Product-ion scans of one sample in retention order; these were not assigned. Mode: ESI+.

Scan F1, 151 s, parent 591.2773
515.2615|999
591.2781|704
207.0971|118
429.2134|116
424.2058|98
406.1963|88
497.2522|86
499.0976|56
498.2349|45
407.2056|33
409.1847|30

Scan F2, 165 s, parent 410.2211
387.2055|999
369.1954|868
229.0747|631
247.0856|430
351.1842|219
333.1742|156
91.9628|79
269.1055|62
297.1376|62
221.0281|59
217.0738|55
134.0858|50
117.0470|46

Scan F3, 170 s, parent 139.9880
74.0973|999
116.9724|387
114.0895|152
56.9658|79
57.9358|75
98.9847|37

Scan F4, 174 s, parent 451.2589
451.2649|999
164.1071|450
150.0913|407
433.2480|217
120.0809|156
216.1022|145
91.0548|133
138.0915|116
162.0915|77
122.0966|70
124.0761|69
308.1655|61
119.0856|54
117.0703|53
405.2557|52
105.0700|51
266.1546|49
133.1012|46
415.2396|45
95.0860|44
93.0705|41
200.1057|39

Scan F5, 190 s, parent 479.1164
479.1166|999
397.1317|365
341.1078|246
225.0443|99
433.1101|95
443.1417|54
367.1243|34
379.1255|32
371.6551|30
141.1372|28
212.0687|27
149.0122|26
65.9206|22

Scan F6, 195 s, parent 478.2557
478.2558|999
212.0684|143
289.1768|139
460.2457|36
322.3935|27
388.1154|21
312.2493|21
307.2694|21

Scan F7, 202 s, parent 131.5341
97.0100|999
88.0048|761
86.0970|421
115.9643|207
88.0237|136
106.0152|105
122.0193|99
116.9722|87
125.9613|54
56.9657|54
99.0036|39
111.0205|33
62.9299|32
60.0452|31

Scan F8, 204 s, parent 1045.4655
550.2408|999
474.2247|935
430.1989|706
412.1873|108
339.1447|53
321.1346|35
456.2133|33
331.1533|32

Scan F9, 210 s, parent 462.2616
462.2610|999
212.0677|180
273.1819|153
190.9832|21
82.1161|19
86.0483|19
191.7748|18

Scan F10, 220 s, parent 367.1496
367.1499|999
315.8828|31
99.1017|25
54.9886|19
57.8894|15

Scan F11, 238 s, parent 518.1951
518.1994|999
474.2251|283
444.2157|145
250.7370|67
287.2951|64
243.2923|59
70.9928|56
51.0807|49

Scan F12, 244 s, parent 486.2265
486.2248|999
442.2348|308
424.2231|175
412.2247|73
444.2953|32
301.6734|30
287.8683|29
213.2187|27
182.1318|27

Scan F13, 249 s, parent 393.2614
393.2612|999
155.0114|145
98.9844|109
388.9301|75
71.0867|75
329.6839|66

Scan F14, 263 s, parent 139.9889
74.0977|999
116.9729|816
114.0901|142
57.9360|139
98.9852|75
56.9661|72
98.0724|59

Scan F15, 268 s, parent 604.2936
104.1078|999
604.2947|239
337.2054|150
86.0975|132
216.9791|90
198.9693|71
319.1936|62
558.2842|58
60.0818|38
473.1960|35
502.2618|31

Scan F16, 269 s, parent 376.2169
335.1901|999
353.2010|429
317.1797|209
298.0493|72
56.9657|71
82.9679|66
91.0744|60

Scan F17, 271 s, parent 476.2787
476.2783|999
212.0689|222
287.1978|120
445.4606|43
198.1878|40
280.2986|38
95.9264|35

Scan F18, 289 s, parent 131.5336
97.0103|999
88.0051|629
115.9646|207
106.0155|119
86.0973|111
116.9725|80

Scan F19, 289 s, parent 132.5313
98.0080|999
89.0028|706
117.9600|195
86.0973|173
118.9679|83
107.0131|82
97.0104|73
88.0051|72
88.0224|48

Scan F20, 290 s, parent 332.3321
332.3322|999
91.0551|646
58.0661|235
240.2690|217
303.6771|61
63.9598|60

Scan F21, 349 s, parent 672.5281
89.0606|999
133.0866|498
459.2824|375
672.5280|281
177.1127|99
87.0449|43
627.5056|39
57.0171|36
326.7908|36
133.9265|35
140.0805|35
56.8900|31

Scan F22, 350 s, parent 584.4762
89.0606|999
133.0865|483
371.2288|470
584.4793|228
177.1129|141
87.0450|51
405.8652|39
172.1176|38
407.9297|37
518.4256|36
210.1580|36
249.7628|35
314.7461|35

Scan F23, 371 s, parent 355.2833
355.2830|999
308.9011|324
331.9159|118
218.8692|72
326.9122|54
214.8740|41
103.0759|29
140.1838|27
300.7775|25
204.8907|24
261.8370|24
51.9408|23
63.0658|22

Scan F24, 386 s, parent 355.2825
355.2821|999
308.9005|280
218.8680|130
331.9163|79
326.9117|78
214.8736|37
276.8741|35
103.0760|26
258.8631|25
349.2906|23
144.9194|22
115.0741|21
61.8861|19

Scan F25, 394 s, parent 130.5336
87.0048|999
113.9641|267
96.0100|213
84.0452|46
77.9994|43

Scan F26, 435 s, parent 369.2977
369.2983|999
65.9440|52

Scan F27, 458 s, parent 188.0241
165.0082|999
106.0529|329
123.9818|297
147.0789|235
123.9644|168
121.9664|168
147.0663|162
146.9976|161
107.0607|110
65.0268|76
175.0040|53
62.9298|48
106.0403|46
188.0242|40
161.0816|39
120.0559|34
165.0770|33
146.9803|32

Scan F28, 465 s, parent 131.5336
97.0100|999
88.0048|784
91.0296|242
115.9643|239
106.0151|111
116.9721|100
62.9299|83
121.9662|70
85.0767|44
111.0204|32

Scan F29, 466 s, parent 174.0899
174.0898|999
92.0374|820
133.0634|614
106.0529|176
65.0268|160
147.0789|127
111.0554|41
132.0556|34
107.0480|29
52.0189|29

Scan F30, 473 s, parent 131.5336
97.0100|999
88.0048|739
91.0296|285
115.9643|234
106.0151|96
116.9722|88
62.9299|68
121.9662|48
78.9995|35
86.0971|35
85.0767|31
111.0205|31

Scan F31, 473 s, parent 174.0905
174.0904|999
92.0377|622
133.0639|514
106.0532|107
65.0270|100
147.0795|96
132.0561|29
107.0483|26
111.0559|20
159.0673|20

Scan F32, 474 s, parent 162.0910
80.0378|999
121.0644|575
120.0562|227
162.0885|166
122.0668|94
81.0457|55
82.0534|53
139.0740|50
123.0797|41
79.0300|39

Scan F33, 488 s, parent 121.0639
121.0639|999
81.0456|424
80.0377|135
106.0405|103
68.0504|97
52.0192|29
95.0613|24
93.0454|22
80.0504|22
94.0658|18
94.0533|16
79.0298|16
53.0269|14

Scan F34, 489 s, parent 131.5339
97.0102|999
88.0050|693
91.0298|576
115.9646|216
106.0154|117
62.9300|83
121.9666|75
116.9727|74
85.0769|38
86.0971|34
111.0208|30

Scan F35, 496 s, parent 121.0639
121.0639|999
81.0455|383
80.0377|125
106.0405|122
68.0504|96
52.0192|40
93.0454|28
80.0503|26
53.0270|19
95.0613|18
94.0538|18
94.0657|15
79.0298|12

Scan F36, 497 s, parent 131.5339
97.0102|999
91.0298|949
88.0050|785
115.9646|241
106.0153|114
62.9300|106
116.9726|95
121.9666|86
85.0769|57
86.0972|41
107.9510|39
111.0209|31

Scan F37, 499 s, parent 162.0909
80.0378|999
121.0642|620
120.0562|195
162.0880|175
122.0667|71
81.0458|69
82.0533|30

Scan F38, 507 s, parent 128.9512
86.0072|999
95.0124|247
111.9689|220
112.1001|194
85.0076|164
94.0129|36
123.9659|31

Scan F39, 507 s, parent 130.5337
87.0048|999
113.9641|260
96.0100|150
77.9995|45
125.9613|31

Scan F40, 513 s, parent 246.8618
219.0906|999
226.8935|567
208.8829|122
190.0641|111
223.9197|81
180.8889|70
219.0582|66
190.9146|65
85.0921|57
78.9035|52

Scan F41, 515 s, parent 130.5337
87.0048|999
113.9641|235
96.0099|118
125.9613|108
77.9994|44
71.9302|40
107.9509|33

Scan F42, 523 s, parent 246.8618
219.0902|999
226.8931|539
190.0634|137
208.8826|114
190.9165|78
180.8887|71
84.9603|66
189.0072|64

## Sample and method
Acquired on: Orbitrap
Run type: pooled QC
